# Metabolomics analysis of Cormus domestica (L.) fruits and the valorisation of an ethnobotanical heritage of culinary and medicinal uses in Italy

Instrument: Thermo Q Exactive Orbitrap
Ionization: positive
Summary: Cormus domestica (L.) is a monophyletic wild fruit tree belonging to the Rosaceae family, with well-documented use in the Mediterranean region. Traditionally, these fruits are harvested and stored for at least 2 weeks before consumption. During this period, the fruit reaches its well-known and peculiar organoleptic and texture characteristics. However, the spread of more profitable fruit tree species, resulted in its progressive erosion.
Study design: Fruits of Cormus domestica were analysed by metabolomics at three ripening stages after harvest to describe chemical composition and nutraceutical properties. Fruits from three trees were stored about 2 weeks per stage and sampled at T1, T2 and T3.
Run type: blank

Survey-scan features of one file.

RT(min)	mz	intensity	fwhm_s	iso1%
6.83	267.1953	4.2e5	3	-
6.84	184.1331	7.7e5	4	-
6.85	255.1200	3.2e5	11	-
6.87	315.1777	9.4e5	6	-
6.87	288.1053	3.3e5	3	-
6.87	241.0292	6.0e5	4	-
6.87	219.0473	4.0e5	4	-
6.88	241.1044	4.7e5	4	-
6.89	299.1101	4.4e5	6	-
6.89	293.1957	2.5e5	6	-
6.89	221.1146	1.1e6	4	-
6.89	331.2169	9.7e5	4	23
6.89	213.1487	4.2e5	4	-
6.89	212.1068	3.1e5	3	-
6.89	199.1330	2.4e5	40	-
6.91	299.1464	5.5e5	5	-
6.91	223.1691	7.0e5	4	-
6.92	263.1617	9.5e5	4	-
6.94	179.1037	6.4e5	3	-
6.95	181.1224	8.4e5	4	-
6.95	277.1409	1.7e6	4	16
6.95	203.1039	4.3e5	3	-
6.97	216.1593	3.8e5	4	-
6.98	238.1411	3.7e5	3	-
6.98	264.2321	3.7e5	3	-
7.00	253.1407	1.1e6	5	15
7.00	193.1194	7.1e5	15	-
7.00	302.2324	4.5e5	3	-
7.01	274.2010	4.4e5	4	-
7.01	279.1565	1.1e6	5	17
7.01	231.1589	3.4e5	3	-
7.03	285.1671	2.6e5	17	-
7.03	191.1039	7.1e5	4	-
7.03	97.1011	4.0e5	30	-
7.04	177.9806	1.6e6	197	-
7.04	307.0683	3.9e5	3	-
7.04	329.1567	3.7e5	6	-
7.05	305.0681	9.6e5	3	-
7.05	313.0622	8.9e5	3	-
7.05	431.2612	8.2e5	2	35
7.05	273.1182	7.9e5	3	-
7.05	315.0592	6.2e5	3	-
7.05	163.1327	5.8e5	5	-
7.05	317.0580	2.8e5	3	-
7.05	98.9841	1.5e6	7	-
7.05	145.1222	1.3e6	4	-
7.05	236.1853	1.3e6	4	12
7.05	248.1853	6.5e5	3	-
7.06	139.0544	1.6e6	280	-
7.06	234.1696	1.4e6	4	-
7.06	266.1961	9.9e5	4	-
7.06	280.2117	8.8e5	4	-
7.06	149.0807	4.8e5	4	-
7.06	155.0467	4.9e5	5	-
7.07	211.1091	1.0e6	5	14
7.08	233.0911	1.8e6	6	-
7.08	127.0752	3.5e5	42	-
7.08	255.0728	2.8e5	6	-
7.08	143.1065	8.1e5	4	-
7.09	219.1351	4.2e5	4	-
7.10	263.1616	4.9e5	8	-
7.11	177.0883	1.5e6	4	-
7.11	155.1064	1.5e6	5	11
7.11	283.1515	2.8e5	4	-
7.11	223.1686	2.8e5	8	-
7.11	233.1146	5.0e5	3	-
7.11	305.1721	3.6e5	3	-
7.12	321.1671	2.5e5	5	-
7.13	211.1298	7.5e5	9	-
7.17	265.1773	4.1e5	5	-
7.17	230.1749	3.0e5	4	-
7.18	271.1304	2.5e5	3	-
7.18	217.1196	6.3e5	3	-
7.20	315.1777	6.3e5	4	-
7.21	221.1534	5.2e5	5	-
7.22	123.0803	1.7e6	4	10
7.22	239.1641	1.2e6	3	16
7.22	302.2324	3.9e5	4	-
7.23	300.2168	3.7e5	3	-
7.24	277.1409	1.5e6	4	-
7.24	125.0960	1.1e6	4	-
7.24	247.0914	5.7e5	4	-
7.24	220.1542	4.2e5	4	-
7.24	178.1588	3.5e5	5	-
7.24	273.1009	2.6e5	3	-
7.24	185.1175	5.5e5	3	-
7.25	269.1357	5.1e5	4	-
7.26	235.1690	7.2e5	3	-
7.26	257.1509	4.3e5	3	-
7.27	162.9914	1.4e6	3	-
7.28	151.1480	5.7e5	4	-
7.29	209.1508	1.3e6	4	12
7.29	141.1272	3.0e5	4	-
7.29	169.1585	3.4e5	4	-
7.30	261.1459	5.5e5	12	-
7.30	179.1036	3.1e5	5	-
7.31	186.1487	2.5e5	5	-
7.31	144.1381	1.7e6	4	-
7.32	187.1327	1.6e6	4	10
7.32	201.1483	5.0e5	7	-
7.32	166.1198	3.4e5	4	-
7.32	257.1147	3.2e5	4	-
7.34	215.1640	3.6e5	7	-
7.35	214.2163	6.5e5	3	-
7.35	133.1010	4.2e5	8	-
7.35	230.1749	2.9e5	4	-
7.35	212.1643	2.7e5	3	-
7.38	255.1564	9.8e5	4	-
7.40	307.1514	3.8e5	7	-
7.42	384.2953	2.6e5	6	-
7.43	162.9915	1.5e6	19	-
7.43	390.2540	3.0e5	6	-
7.44	226.1128	3.1e5	5	-
7.44	313.1619	2.5e5	9	-
7.45	389.2507	1.8e6	6	-
7.45	236.2218	1.8e6	3	11
7.45	275.1165	5.4e5	3	-
7.45	229.1198	5.4e5	3	-
7.45	323.1828	4.4e5	5	-
7.45	263.1252	4.2e5	4	-
7.45	367.2688	4.1e5	6	-
7.45	254.2476	2.6e5	109	-
7.45	192.1381	1.6e6	3	16
7.45	115.1116	9.9e5	4	-
7.45	173.1535	4.4e5	3	-
7.45	208.1905	3.0e5	3	-
7.46	179.1039	2.1e6	3	10
7.46	214.1200	5.0e5	3	-
7.46	139.1116	1.4e6	4	10
7.46	157.1222	1.1e6	4	-
7.46	192.1744	4.8e5	3	-
7.46	246.1697	4.5e5	3	-
7.46	399.1775	3.3e5	3	-
7.47	261.1096	4.9e5	4	-
7.49	245.1509	4.1e5	3	-
7.49	149.0179	2.5e5	11	-
7.49	295.1515	9.3e5	4	16
7.49	293.1358	5.7e5	4	-
7.50	255.1564	1.9e6	5	13
7.50	245.0783	8.3e5	3	-
7.50	238.1774	3.4e5	3	-
7.50	259.1539	4.0e5	3	-
7.51	281.1358	1.1e6	4	17
7.51	199.1691	8.7e5	4	-
7.51	269.1357	5.6e5	5	-
7.52	221.1507	1.1e6	3	-
7.54	201.1483	5.9e5	4	-
7.55	307.1877	2.5e5	10	-
7.56	241.1407	2.2e6	4	12
7.56	187.1327	8.4e5	5	-
7.56	172.1330	5.3e5	6	-
7.56	199.1301	1.7e6	6	9
7.56	191.1037	2.7e5	5	-
7.56	200.2371	2.6e5	3	-
7.58	263.1616	1.3e6	4	14
7.58	163.0388	1.2e6	3	-
7.58	181.0494	9.4e5	3	-
7.58	241.1769	8.8e5	3	-
7.58	261.0521	2.7e5	2	-
7.58	268.1541	4.1e5	3	-
7.58	427.1935	2.5e5	3	-
7.59	211.1298	5.1e5	8	-
7.59	373.2192	4.5e5	5	-
7.59	265.1408	1.3e6	3	14
7.59	263.0676	4.4e5	3	-
7.60	225.1485	4.8e5	4	-
7.60	209.0595	2.5e5	2	-
7.61	173.1647	1.5e6	3	-
7.61	195.1465	2.9e5	3	-
7.62	197.1142	5.7e5	4	-
7.63	172.1694	1.5e6	3	12
7.63	289.1772	3.8e5	3	-
7.63	194.1512	3.4e5	3	-
7.65	395.1674	2.1e6	3	23
7.65	275.1615	6.1e5	6	-
7.66	245.1746	3.2e5	3	-
7.66	309.1307	2.7e5	4	-
7.70	257.1720	4.8e5	3	-
7.71	229.1796	2.6e5	8	-
7.71	151.1480	3.0e5	4	-
7.71	149.0183	2.6e5	7	-
7.72	237.1458	1.2e6	4	-
7.73	313.1620	5.8e5	3	-
7.73	331.1513	4.3e5	3	-
7.73	186.2214	1.0e6	4	-
7.73	140.9956	3.1e5	149	-
7.73	305.1721	2.6e5	5	-
7.74	263.1616	1.1e6	4	-
7.74	228.1957	2.7e5	3	-
7.74	233.1510	1.6e6	3	14
7.74	193.1586	6.6e5	3	-
7.74	207.1350	3.5e5	5	-
7.75	267.1565	5.9e5	5	-
7.76	162.9915	1.5e6	10	-
7.76	185.1534	4.5e5	5	-
7.76	167.1428	2.5e5	35	-
7.77	310.2010	2.7e5	3	-
7.77	307.1878	2.7e5	16	-
7.77	247.1302	6.2e5	3	-
7.77	315.1565	4.5e5	3	-
7.77	219.1352	3.5e5	4	-
7.78	241.1407	2.0e6	8	12
7.78	223.1691	2.0e6	3	15
7.78	205.1585	7.4e5	4	-
7.78	177.1636	4.9e5	3	-
7.78	195.1742	4.3e5	3	-
7.78	116.9900	2.5e5	7	-
7.79	237.1846	4.8e5	5	-
7.79	107.9597	3.2e5	209	-
7.79	195.1382	2.6e5	29	-
7.79	261.1459	7.6e5	7	-
7.79	221.1145	4.3e5	4	-
7.79	193.1194	4.1e5	3	-
7.81	255.1953	4.5e5	5	-
7.81	539.2095	2.3e6	3	27
7.81	245.1510	8.8e5	4	-
7.81	555.1834	2.8e5	2	-
7.82	277.1772	1.0e6	5	-
7.82	189.1636	2.6e5	3	-
7.83	247.1666	3.9e5	6	-
7.83	162.9913	1.3e6	3	-
7.83	172.2058	6.5e5	4	-
7.84	197.1647	6.3e5	3	-
7.84	207.1741	4.7e5	4	-
7.84	252.1568	2.9e5	3	-
7.85	255.1589	1.3e6	3	17
7.85	272.1854	5.0e5	3	-
7.85	277.1409	1.9e6	3	17
7.86	256.0458	2.0e6	3	10
7.86	162.9911	1.2e6	2	-
7.86	149.0230	4.4e5	2	-
7.86	273.1096	4.2e5	3	-
7.86	301.1044	3.9e5	4	-
7.86	279.1929	3.5e5	4	-
7.86	268.1541	2.7e5	3	-
7.86	229.0680	2.7e5	13	-
7.86	194.1511	2.5e5	2	-
7.86	172.1694	5.0e5	4	-
7.87	329.0782	4.9e5	3	-
7.87	321.1437	2.7e5	5	-
7.87	307.0963	4.1e5	3	-
7.88	183.1379	5.1e5	4	-
7.88	231.1589	4.2e5	4	-
7.91	289.1773	6.1e5	3	-
7.91	244.1906	2.2e6	3	15
7.92	226.1799	1.6e6	3	13
7.93	187.1803	9.5e5	3	-
7.93	299.2122	5.2e5	3	-
7.93	298.1261	4.2e5	3	-
7.93	321.1671	2.5e5	7	-
7.93	297.1961	1.3e6	5	-
7.93	209.1621	4.0e5	3	-
7.93	298.2040	3.4e5	4	-
7.93	149.0182	2.8e5	9	-
7.95	249.1847	1.5e6	3	17
7.95	271.1666	1.0e6	3	19
7.96	183.9883	5.0e5	3	-
7.96	240.0509	1.7e6	3	-
7.96	229.1796	4.1e5	6	-
7.97	269.1722	5.7e5	3	-
7.98	228.2320	1.0e6	4	15
7.98	187.1091	6.0e5	3	-
7.98	273.1459	2.8e5	4	-
7.98	243.1953	2.6e5	5	-
7.99	165.1272	1.5e6	3	12
7.99	247.1302	1.0e6	4	-
7.99	266.1515	9.9e5	4	-
7.99	338.1665	6.7e5	3	-
7.99	298.1778	5.3e5	4	-
7.99	209.1537	4.1e5	4	-
7.99	211.1693	3.1e5	6	-
7.99	352.1821	2.8e5	3	-
7.99	227.1640	2.7e5	7	-
8.00	315.1777	5.0e5	5	-
8.00	149.0071	3.5e5	47	-
8.00	425.3105	3.1e5	6	-
8.00	249.1458	7.9e5	4	-
8.00	149.0177	2.5e5	14	-
8.01	233.1510	3.2e5	5	-
8.02	447.2925	1.4e6	6	20
8.02	442.3371	3.9e5	6	-
8.03	235.1663	6.4e5	3	-
8.03	295.1878	5.4e5	3	-
8.04	225.1958	4.6e5	4	-
8.05	127.0751	3.4e5	23	-
8.05	264.0783	2.9e5	3	-
8.05	198.1850	9.5e5	3	-
8.06	220.1669	4.2e5	3	-
8.07	225.1456	6.4e5	6	-
8.07	453.1729	2.5e5	2	-
8.07	223.1692	1.2e6	4	17
8.07	182.9854	5.5e5	101	-
8.07	167.0494	3.1e5	208	-
8.07	210.1850	3.1e5	3	-
8.08	321.1669	2.8e5	6	-
8.08	234.1698	3.9e5	4	-
8.08	177.1636	2.9e5	4	-
8.09	225.1847	5.7e5	5	-
8.10	247.1666	1.9e6	4	15
8.11	261.1459	2.3e6	3	15
8.11	239.1640	1.2e6	3	14
8.11	207.1741	8.8e5	5	-
8.11	245.1510	2.2e6	5	16
8.11	162.9913	1.4e6	15	-
8.11	205.1585	7.3e5	3	-
8.11	221.1536	5.9e5	4	-
8.11	139.9878	3.5e5	118	-
8.11	214.1799	2.5e5	3	-
8.12	330.1673	7.3e5	3	-
8.12	183.0803	5.3e5	3	-
8.12	271.1666	3.8e5	3	-
8.12	324.1416	3.3e5	3	-
8.12	347.0298	3.0e5	2	-
8.12	285.1676	2.6e5	13	-
8.13	325.1619	5.3e5	3	-
8.14	317.1358	3.1e5	3	-
8.14	251.1637	7.1e5	4	-
8.15	291.1565	2.0e6	3	17
8.15	269.1746	1.2e6	3	15
8.15	184.1694	2.8e5	3	-
8.15	341.1931	2.6e5	4	-
8.17	195.1381	4.4e5	5	-
8.17	235.1302	6.2e5	11	-
8.17	198.1851	3.0e5	4	-
8.18	346.1413	3.4e5	2	-
8.18	149.0960	3.2e5	4	-
8.18	319.1515	2.2e6	3	18
8.18	330.1674	2.0e6	3	17
8.18	308.1854	1.9e6	3	20
8.18	167.1429	3.8e5	12	-
8.18	397.1832	2.5e5	3	-
8.19	309.1671	3.4e5	39	-
8.20	149.0182	2.8e5	13	-
8.20	177.1271	2.6e5	13	-
8.20	160.0054	1.2e6	179	-
8.20	276.1650	5.3e5	3	-
8.20	206.1902	2.9e5	2	-
8.20	254.1829	2.5e5	4	-
8.21	259.1903	2.6e5	3	-
8.21	319.1876	2.8e5	12	-
8.22	171.9889	3.7e5	100	-
8.22	127.0752	3.4e5	25	-
8.22	249.2059	1.6e6	4	16
8.22	190.9792	4.5e5	143	-
8.23	193.1195	8.7e5	3	-
8.23	283.1515	2.8e5	16	-
8.24	348.9898	1.8e6	4	12
8.24	127.9792	2.3e6	214	-
8.24	116.9900	2.7e5	6	-
8.25	327.0079	1.4e6	3	-
8.25	329.0049	1.3e6	4	-
8.25	352.9839	5.3e5	4	-
8.25	331.0019	4.8e5	3	-
8.25	171.1377	1.2e6	3	-
8.25	213.1847	4.8e5	8	-
8.25	271.1304	2.7e5	3	-
8.26	233.1745	8.0e5	3	-
8.26	423.1986	5.5e5	3	-
8.26	149.0182	3.0e5	5	-
8.27	277.1433	1.1e6	3	-
8.27	263.0560	7.0e5	18	-
8.27	127.1116	6.1e5	5	-
8.27	333.1094	3.7e5	3	-
8.27	176.9882	2.8e5	282	-
8.27	291.1566	1.2e6	5	-
8.27	215.1640	7.1e5	4	-
8.28	149.0230	1.0e6	4	-
8.28	184.9769	4.1e5	192	-
8.29	194.1513	1.0e6	3	-
8.29	223.0634	3.1e5	20	-
8.29	186.1851	2.8e5	3	-
8.30	249.1094	3.3e5	3	-
8.30	271.1666	2.9e5	4	-
8.30	201.1091	2.5e5	48	-
8.31	163.0388	1.6e6	4	10
8.32	237.1826	3.7e5	4	-
8.32	181.0497	2.7e5	29	-
8.33	235.1692	9.2e5	4	-
8.33	270.2063	3.7e5	3	-
8.34	263.1253	1.8e6	3	13
8.34	181.1222	7.6e5	4	-
8.34	315.1202	5.2e5	3	-
8.34	209.1537	5.1e5	3	-
8.34	207.1351	5.0e5	4	-
8.34	305.1487	3.8e5	3	-
8.35	270.0616	2.9e5	2	-
8.35	567.2409	2.8e5	2	-
8.35	283.1668	2.6e5	3	-
8.36	177.9806	2.1e6	137	-
8.36	250.1185	8.6e5	3	-
8.36	292.0435	3.1e5	3	-
8.37	293.1511	4.7e5	3	-
8.37	149.0178	2.9e5	11	-
8.38	311.1842	3.4e5	4	-
8.38	271.1690	3.2e5	2	-
8.38	333.1671	2.7e5	5	-
8.40	191.1793	6.8e5	3	-
8.40	271.1304	3.5e5	4	-
8.40	244.2270	1.4e6	3	14
8.40	187.1327	1.2e6	5	-
